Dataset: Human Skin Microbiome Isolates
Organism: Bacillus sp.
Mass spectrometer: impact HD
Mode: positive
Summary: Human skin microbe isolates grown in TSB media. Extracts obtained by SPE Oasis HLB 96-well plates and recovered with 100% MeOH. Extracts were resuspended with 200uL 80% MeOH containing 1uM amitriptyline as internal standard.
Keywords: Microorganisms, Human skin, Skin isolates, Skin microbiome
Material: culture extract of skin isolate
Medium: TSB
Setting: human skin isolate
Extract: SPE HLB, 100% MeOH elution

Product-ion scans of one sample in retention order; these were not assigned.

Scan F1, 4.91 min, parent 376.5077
255.218,100
256.223,13
129.081,9
358.187,9
223.036,8
148.992,8
319.212,8
318.231,8
130.977,7
167.005,7

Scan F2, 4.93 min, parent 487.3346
102.030,100
226.201,40
84.017,38
132.080,16
197.112,12
328.239,11
209.174,11
86.069,10
227.205,9
191.163,7

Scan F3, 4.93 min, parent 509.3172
396.229,100
509.316,74
397.232,26
378.219,10
350.219,6
212.038,5

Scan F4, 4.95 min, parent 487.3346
102.030,100
84.017,38
226.202,37
132.080,14
197.112,11
328.241,11
86.069,9
209.174,9
243.121,7
191.164,6

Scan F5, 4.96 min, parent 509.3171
396.228,100
509.317,71
397.234,24
378.216,8
350.225,6
244.149,5
110.046,5
507.286,4
217.117,4
129.082,4

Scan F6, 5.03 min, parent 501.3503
102.030,100
240.219,49
84.017,41
197.111,18
342.255,16
132.079,16
243.120,12
86.070,11
205.179,10
223.192,8

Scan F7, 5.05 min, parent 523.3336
410.245,100
523.333,91
411.249,27
392.234,14
364.238,5
184.056,4

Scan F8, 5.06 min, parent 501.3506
102.030,100
240.218,45
84.017,44
132.080,17
342.255,16
197.111,12
86.070,12
243.120,10
241.222,8
103.033,7

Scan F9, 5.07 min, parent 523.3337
410.246,100
523.333,86
411.248,29
392.233,12
364.238,5

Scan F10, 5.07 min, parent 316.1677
289.098,100
157.992,83
139.979,48
271.086,46
299.083,46
176.004,44
272.068,34
290.081,30
176.989,28
279.146,26

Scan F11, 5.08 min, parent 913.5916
455.307,100
342.219,77
568.395,55
572.364,30
227.161,29
456.309,25
667.463,20
569.396,17
441.265,17
343.222,12

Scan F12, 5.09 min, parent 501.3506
102.030,100
84.017,39
240.218,37
132.080,15
342.255,14
197.112,13
86.070,10
223.190,8
241.222,8
243.119,8

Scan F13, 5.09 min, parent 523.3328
410.245,100
523.332,89
411.248,28
392.233,12
184.055,11
412.254,5
170.024,5
364.238,4

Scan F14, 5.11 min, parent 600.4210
102.030,100
370.251,56
231.155,50
86.069,47
356.237,42
240.220,40
245.172,32
328.239,28
226.203,27
342.257,25

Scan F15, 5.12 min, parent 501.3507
102.030,100
84.017,52
240.217,39
132.080,17
283.252,14
86.069,13
197.112,12
342.255,10
243.121,10
223.190,10

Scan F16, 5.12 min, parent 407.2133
407.213,100
363.186,15
213.072,6
217.104,6
364.188,5
110.047,2
145.081,2
129.080,1
214.078,1
405.238,1

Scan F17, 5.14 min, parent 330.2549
106.025,100
88.013,31
95.059,30
81.042,17
312.243,15
109.077,14
60.015,10
120.042,8
83.058,6
102.030,6

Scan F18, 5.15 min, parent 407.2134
407.212,100
363.184,18
217.106,7
364.188,4
213.074,4
405.255,4
110.047,3
197.114,2
214.074,2
148.991,2

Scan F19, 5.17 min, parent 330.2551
106.025,100
95.060,21
88.012,16
312.242,10
109.075,9
60.015,8
123.094,7
71.056,7
81.042,6
69.042,5

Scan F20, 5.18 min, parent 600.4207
245.172,100
102.030,63
86.069,61
356.234,42
226.201,41
328.239,36
246.175,22
132.079,17
84.018,14
329.240,10

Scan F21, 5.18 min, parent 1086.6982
441.287,100
554.375,76
328.202,48
759.486,43
442.292,29
653.449,28
555.378,25
719.402,23
227.160,22
483.341,18

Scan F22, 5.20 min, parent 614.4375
86.070,100
245.172,87
102.030,80
370.251,67
240.218,63
342.256,44
84.018,22
371.255,16
246.177,14
132.079,12

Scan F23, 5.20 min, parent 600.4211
245.173,100
102.030,76
86.070,58
356.234,48
328.239,45
226.202,42
84.017,19
246.176,18
132.079,17
227.204,15

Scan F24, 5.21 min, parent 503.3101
503.310,100
328.284,11
155.060,8
102.030,6
485.298,4
120.058,4
70.038,3
327.280,3
110.045,3
217.121,3

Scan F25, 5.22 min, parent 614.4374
102.030,100
245.173,99
370.252,83
86.069,80
240.218,64
342.255,45
246.175,24
371.254,23
84.017,22
343.258,12

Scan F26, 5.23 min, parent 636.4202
636.419,100
523.334,42
410.247,18
524.336,17
267.154,15
392.236,11
477.325,5
411.246,5
393.238,3
154.063,3

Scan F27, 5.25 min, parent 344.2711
120.042,100
102.030,72
74.031,42
95.060,13
84.017,8
280.251,7
326.258,6
81.042,6
121.045,6
109.077,5

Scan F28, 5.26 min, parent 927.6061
469.323,100
356.235,92
582.411,52
572.364,42
227.161,35
470.327,29
583.413,22
357.238,20
441.265,18
681.480,17

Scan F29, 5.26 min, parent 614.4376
245.172,100
102.030,79
370.251,67
86.069,55
240.219,51
342.254,38
246.176,22
84.017,20
371.254,18
223.188,15

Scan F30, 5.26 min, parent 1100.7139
455.307,100
568.394,87
759.489,69
441.266,58
342.219,56
667.464,50
569.397,29
760.492,28
456.311,26
668.467,20

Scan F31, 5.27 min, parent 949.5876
949.588,100
594.346,10
836.502,9
818.498,3
837.502,2
481.257,2
569.829,2
838.511,2
595.345,2
227.161,1

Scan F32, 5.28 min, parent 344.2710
120.042,100
102.030,66
74.032,45
95.060,14
109.077,8
326.259,8
121.046,7
84.017,6
81.042,6
103.033,5

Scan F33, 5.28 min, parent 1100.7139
455.307,100
568.394,80
759.489,69
342.218,59
441.266,58
667.464,50
760.492,29
569.398,26
456.310,24
668.469,18

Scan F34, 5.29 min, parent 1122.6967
1122.695,100
804.474,5
781.471,5
805.481,2
782.478,1
455.309,1
568.396,1
1119.703,1
570.331,1
441.262,1

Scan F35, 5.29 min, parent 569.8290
569.828,100
399.215,45
374.722,35
410.714,23
399.715,20
375.223,16
561.325,13
362.195,12
411.217,11
560.820,11

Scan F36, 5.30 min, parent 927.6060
469.323,100
356.235,93
582.410,50
572.363,40
227.161,37
470.325,28
441.265,20
583.412,19
681.479,18
199.164,17

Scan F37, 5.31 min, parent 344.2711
120.042,100
102.030,82
74.032,47
95.060,17
326.261,8
109.077,8
84.017,7
121.044,5
280.248,5
81.042,5

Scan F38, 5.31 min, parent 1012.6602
441.288,100
554.377,71
685.451,62
328.202,60
653.449,38
442.292,25
686.454,25
555.380,22
227.161,21
654.452,14

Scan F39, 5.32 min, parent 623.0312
540.004,100
623.032,86
477.985,37
558.016,30
393.965,22
475.990,20
455.982,20
415.967,14
413.972,13
331.944,12

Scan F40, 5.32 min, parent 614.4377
245.173,100
86.070,53
102.030,48
240.218,43
370.252,38
342.255,25
246.176,17
132.080,13
84.018,13
371.254,12

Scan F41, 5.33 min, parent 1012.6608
441.288,100
554.377,68
328.202,65
685.451,53
653.449,32
442.292,25
227.161,23
686.453,21
555.381,20
329.206,11

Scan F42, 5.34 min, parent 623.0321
540.004,100
623.032,89
477.985,41
558.015,32
393.964,23
455.984,21
475.990,21
413.971,14
415.966,13
331.944,12

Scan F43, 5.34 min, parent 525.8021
367.715,100
469.259,89
525.800,79
403.710,68
469.760,62
368.217,51
362.196,41
358.711,38
86.070,31
412.713,30

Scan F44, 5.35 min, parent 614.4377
245.173,100
86.070,73
102.030,56
370.252,51
240.218,51
342.255,37
84.017,16
246.176,15
371.255,15
132.080,11

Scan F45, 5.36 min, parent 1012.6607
441.288,100
554.378,71
328.202,61
685.450,55
653.450,32
442.292,24
555.382,22
227.161,21
686.454,21
654.453,13

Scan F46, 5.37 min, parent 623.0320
540.004,100
623.032,92
477.985,38
558.015,33
393.964,23
475.989,21
455.982,18
413.971,15
415.967,12
331.945,11

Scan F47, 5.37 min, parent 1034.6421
1034.643,100
707.439,5
790.461,5
685.450,5
441.268,3
921.563,2
469.310,2
227.162,2
791.453,2
708.440,1

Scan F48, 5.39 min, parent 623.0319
540.004,100
623.032,93
477.986,37
558.015,31
393.964,23
475.990,22
455.982,18
415.966,14
413.972,13
331.945,11

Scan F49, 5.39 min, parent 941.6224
483.339,100
370.252,92
596.425,53
572.364,37
227.161,34
484.342,27
441.266,21
371.256,19
695.496,19
597.430,18

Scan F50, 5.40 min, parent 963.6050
963.605,100
594.347,9
850.518,8
851.524,3
595.352,3
832.508,2
833.512,1
360.183,1
481.258,1
370.253,1

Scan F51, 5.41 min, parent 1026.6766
455.307,100
568.394,81
685.451,77
342.219,65
441.266,50
667.463,47
686.453,29
569.397,26
456.311,25
227.161,24

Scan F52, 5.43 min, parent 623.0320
540.004,100
623.031,92
477.985,36
558.015,34
393.964,23
475.990,22
455.982,20
413.971,15
415.967,13
331.945,11

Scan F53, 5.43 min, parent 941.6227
483.339,100
370.251,87
596.426,56
572.364,54
227.160,32
484.343,29
695.498,22
441.266,21
597.430,21
371.255,21

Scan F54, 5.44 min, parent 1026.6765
455.307,100
568.394,74
685.451,69
342.219,65
441.266,48
667.463,40
686.454,26
456.311,25
569.398,23
227.161,23

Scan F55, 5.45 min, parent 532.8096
532.809,100
476.266,94
374.723,79
410.716,61
476.767,59
362.195,39
375.225,39
411.218,29
477.269,27
86.070,26

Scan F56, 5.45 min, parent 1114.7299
469.323,100
582.411,84
759.489,78
356.236,59
441.266,58
681.482,53
760.493,33
583.414,30
470.327,27
682.484,21

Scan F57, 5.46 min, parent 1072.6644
483.340,100
703.407,92
596.427,72
370.252,70
441.266,60
695.496,36
704.409,33
227.161,25
484.343,24
597.430,23

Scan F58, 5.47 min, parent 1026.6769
455.307,100
342.219,73
568.394,70
685.451,65
441.266,47
667.463,38
456.311,25
227.161,25
686.455,24
569.398,23

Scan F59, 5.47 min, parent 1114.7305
469.324,100
582.411,86
759.490,75
441.266,61
356.236,59
681.481,50
583.414,30
760.493,29
470.327,27
682.484,21

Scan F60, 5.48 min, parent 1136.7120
1136.712,100
818.493,4
781.473,3
819.495,2
782.476,1
582.412,1
441.266,1
469.325,1
759.488,1
576.836,1

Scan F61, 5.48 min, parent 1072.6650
483.339,100
703.408,86
370.252,75
596.427,70
441.266,60
695.496,34
227.161,31
704.411,31
484.342,29
597.430,24

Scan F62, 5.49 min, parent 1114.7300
469.324,100
582.410,81
759.489,68
356.236,66
441.266,61
681.480,47
760.492,28
470.327,27
583.413,27
227.161,21

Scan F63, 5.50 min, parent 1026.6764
455.307,100
568.394,77
685.451,72
342.219,68
441.266,50
667.463,41
686.454,27
569.397,25
456.311,25
227.161,25

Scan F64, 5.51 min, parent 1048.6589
1048.658,100
707.434,5
804.475,4
708.436,2
935.572,2
1046.636,2
805.475,1
455.303,1
685.451,1
936.575,1

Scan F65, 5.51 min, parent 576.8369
576.837,100
399.213,48
417.725,25
399.717,24
381.731,21
382.232,14
418.224,13
362.196,10
86.069,9
567.832,8

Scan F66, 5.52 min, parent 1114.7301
469.323,100
582.410,73
759.489,61
441.266,61
356.235,60
681.480,39
470.326,25
583.413,25
760.491,25
227.161,20

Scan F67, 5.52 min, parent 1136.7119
1136.711,100
818.493,5
781.468,4
819.494,2
469.323,2
782.471,1
441.266,1
356.237,1
760.488,1
576.837,1

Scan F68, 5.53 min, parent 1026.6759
455.307,100
568.394,74
685.450,69
342.219,63
441.266,60
667.464,38
227.160,33
456.311,29
671.435,26
686.451,25

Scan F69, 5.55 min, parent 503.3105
503.310,100
389.238,17
459.318,8
390.243,6
485.297,3
460.324,3
441.308,3
442.310,1
486.300,1
165.033,1

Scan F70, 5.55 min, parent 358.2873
120.042,100
102.030,70
74.031,38
95.060,14
84.017,11
340.280,10
109.076,10
106.025,9
83.058,8
294.264,7

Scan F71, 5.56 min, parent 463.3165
145.081,100
105.045,83
143.064,74
183.098,69
131.063,63
119.062,60
133.080,55
159.096,52
157.081,50
107.061,49

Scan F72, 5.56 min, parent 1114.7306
469.323,100
582.411,79
441.266,60
759.488,58
356.234,51
681.480,43
583.411,30
470.326,27
227.160,24
328.176,21

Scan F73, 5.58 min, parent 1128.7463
483.340,100
596.426,86
759.489,85
441.266,65
370.252,61
695.496,57
760.493,35
597.429,31
484.343,28
696.500,26

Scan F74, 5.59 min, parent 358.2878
120.042,100
102.030,52
106.025,39
74.031,27
95.060,18
109.077,17
340.274,15
88.012,10
294.268,7
133.009,7

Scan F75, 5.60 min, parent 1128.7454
483.340,100
596.427,78
759.489,71
370.252,66
441.266,62
695.497,46
760.492,29
597.430,28
484.343,26
227.161,20

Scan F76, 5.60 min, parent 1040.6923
469.324,100
582.410,79
685.451,77
356.236,66
441.266,51
681.480,43
686.453,29
470.327,26
583.413,26
227.161,21

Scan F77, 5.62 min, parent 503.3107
503.311,100
389.238,14
459.316,13
501.344,9
485.300,6
136.053,4
501.310,4
173.113,4
390.239,4
442.317,3

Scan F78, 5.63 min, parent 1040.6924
469.324,100
685.451,73
582.411,71
356.236,70
441.266,50
681.481,39
686.454,27
470.327,25
583.414,24
227.161,23

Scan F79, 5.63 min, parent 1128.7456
483.340,100
596.427,82
759.489,76
441.266,63
370.252,62
695.497,47
760.492,32
597.430,30
484.343,26
227.161,22

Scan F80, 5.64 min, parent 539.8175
539.816,100
483.275,77
417.724,61
483.775,57
381.731,56
362.194,33
418.226,32
382.233,28
86.069,21
484.276,21

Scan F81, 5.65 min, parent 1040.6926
469.324,100
356.236,73
685.451,72
582.410,71
441.266,50
681.481,39
686.454,26
470.327,26
583.413,24
227.161,23

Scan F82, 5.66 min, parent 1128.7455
483.340,100
596.426,96
759.489,80
441.266,71
370.251,64
695.496,55
760.491,35
597.429,30
484.343,28
696.499,22

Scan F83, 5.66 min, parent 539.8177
483.273,100
539.817,94
381.730,71
483.775,60
417.723,45
362.194,36
418.226,32
382.233,27
86.069,26
372.724,22

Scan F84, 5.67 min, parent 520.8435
356.236,100
86.070,58
199.164,50
201.107,45
227.161,45
102.030,40
132.079,39
328.177,35
469.324,33
226.202,31

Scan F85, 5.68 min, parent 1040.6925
469.323,100
356.235,74
582.410,69
685.450,67
441.266,50
681.481,34
227.161,26
470.327,26
686.454,25
583.413,22

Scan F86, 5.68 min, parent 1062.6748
1062.673,100
707.434,5
818.491,4
1060.655,3
949.588,2
708.436,2
819.495,2
685.451,1
469.324,1
582.409,1

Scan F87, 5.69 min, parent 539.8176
539.817,100
483.274,83
497.275,66
381.731,54
483.775,50
417.724,43
340.312,37
362.193,27
382.232,25
418.225,20

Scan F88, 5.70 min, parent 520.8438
519.260,100
438.350,83
356.235,34
86.070,27
439.356,21
132.080,19
227.161,18
199.164,17
102.030,13
226.203,13

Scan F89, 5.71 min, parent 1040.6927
469.324,100
356.236,76
582.411,71
685.450,68
441.266,51
681.481,36
227.161,28
470.327,25
686.454,24
583.414,22

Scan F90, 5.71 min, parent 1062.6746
1062.673,100
1060.658,9
707.432,6
818.495,3
949.587,2
469.321,1
708.441,1
836.475,1
686.448,1
819.492,1

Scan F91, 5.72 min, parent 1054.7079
483.339,100
685.450,86
596.426,80
370.251,63
695.496,55
441.266,53
686.453,34
469.323,30
597.429,29
227.161,29

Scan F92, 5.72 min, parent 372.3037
120.042,100
102.030,89
145.080,81
119.062,56
133.009,42
150.037,40
159.097,34
74.031,29
104.029,27
326.260,25

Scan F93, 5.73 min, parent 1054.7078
483.340,100
685.451,82
596.427,76
370.252,71
441.266,53
695.497,45
686.454,32
597.430,27
484.343,27
227.161,25

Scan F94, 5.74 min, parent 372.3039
120.042,100
102.030,83
119.061,38
74.031,29
145.081,26
133.009,26
104.028,24
150.038,17
159.098,16
109.078,14

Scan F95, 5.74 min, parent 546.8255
546.826,100
490.280,95
490.784,73
388.739,57
424.732,53
362.194,31
389.242,31
425.234,29
362.694,26
491.286,24

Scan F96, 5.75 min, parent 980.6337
980.634,100
657.420,83
413.235,40
671.436,32
540.362,28
685.451,27
658.423,27
324.207,25
441.270,24
962.622,23

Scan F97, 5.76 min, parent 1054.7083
483.340,100
685.451,78
370.252,73
596.426,71
441.266,51
695.497,40
686.454,29
484.343,27
597.430,25
227.161,24

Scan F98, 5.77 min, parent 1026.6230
703.407,100
1026.623,78
704.413,37
459.223,33
1024.660,30
324.207,27
673.412,26
455.306,24
342.218,21
441.267,20

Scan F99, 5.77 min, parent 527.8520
370.251,100
86.069,70
227.161,61
199.165,56
102.030,50
201.107,46
240.218,41
483.339,36
441.267,34
132.080,32

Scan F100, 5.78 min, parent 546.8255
546.824,100
490.282,94
424.734,65
490.783,64
388.740,53
425.235,40
362.193,37
389.239,36
362.696,24
481.277,23

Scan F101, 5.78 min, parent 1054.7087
483.340,100
685.451,76
370.252,76
596.427,72
441.266,52
695.497,38
686.455,29
484.343,26
227.161,26
597.430,25

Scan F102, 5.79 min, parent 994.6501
994.650,100
685.451,97
441.272,46
686.454,38
554.374,38
227.161,26
310.192,25
423.279,23
328.180,22
653.449,17

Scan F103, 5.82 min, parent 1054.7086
483.340,100
685.451,88
596.427,76
370.252,72
441.266,60
695.497,40
686.454,33
484.343,29
227.161,28
597.431,28

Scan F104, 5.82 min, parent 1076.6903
1076.689,100
1074.676,14
707.431,5
836.478,3
832.510,3
837.491,2
708.436,1
833.517,1
963.603,1
834.509,1

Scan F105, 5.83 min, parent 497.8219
199.164,100
227.160,94
86.070,85
201.107,70
181.140,66
328.180,62
310.191,57
229.104,50
102.030,36
441.278,33

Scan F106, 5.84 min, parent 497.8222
227.161,100
199.164,97
86.070,85
181.141,77
201.107,76
328.177,65
310.192,58
441.267,55
328.200,50
229.103,42

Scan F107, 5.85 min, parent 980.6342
671.435,100
980.633,88
441.269,49
672.438,35
554.374,31
328.180,31
227.161,28
310.191,28
653.443,27
423.278,26

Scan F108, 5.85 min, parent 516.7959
516.795,100
460.252,64
358.710,47
460.753,35
394.703,30
362.195,21
461.255,17
359.212,14
395.202,13
86.070,11

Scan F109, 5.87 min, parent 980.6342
671.434,100
980.633,89
441.271,52
672.437,36
227.161,34
328.180,31
310.191,29
554.372,29
423.279,24
653.442,24

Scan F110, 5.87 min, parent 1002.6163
1002.615,100
685.454,1
693.421,1
998.659,1
772.445,1
441.265,1
227.160,1

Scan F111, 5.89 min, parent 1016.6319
1016.632,100
772.449,1
707.430,1
685.450,1
903.549,1

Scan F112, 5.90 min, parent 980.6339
671.435,100
980.635,93
441.273,49
328.180,39
554.374,37
227.161,36
672.439,32
310.191,31
653.443,28
423.278,27

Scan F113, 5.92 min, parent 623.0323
540.004,100
623.032,90
477.986,39
558.016,32
475.990,23
393.965,22
455.984,20
413.972,17
331.946,13
415.967,13

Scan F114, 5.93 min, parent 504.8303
227.161,100
86.070,88
199.164,83
324.207,79
441.265,67
201.107,59
328.178,50
342.218,45
229.104,40
342.196,36

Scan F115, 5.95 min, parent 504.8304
86.070,100
227.161,94
199.164,90
201.107,64
324.207,62
328.177,62
441.265,42
229.105,39
342.216,38
342.195,38

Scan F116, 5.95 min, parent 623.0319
540.004,100
623.032,89
477.986,41
558.016,33
393.964,25
475.990,22
455.983,21
413.971,15
415.967,14
331.944,12

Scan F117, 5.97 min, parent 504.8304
227.162,100
86.069,98
324.207,90
199.164,85
201.107,84
328.179,61
229.104,61
195.157,55
342.217,51
441.266,48

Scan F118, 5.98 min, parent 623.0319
540.004,100
623.031,96
477.986,42
558.016,34
475.990,24
393.964,23
455.983,22
413.972,15
415.967,12
331.945,12
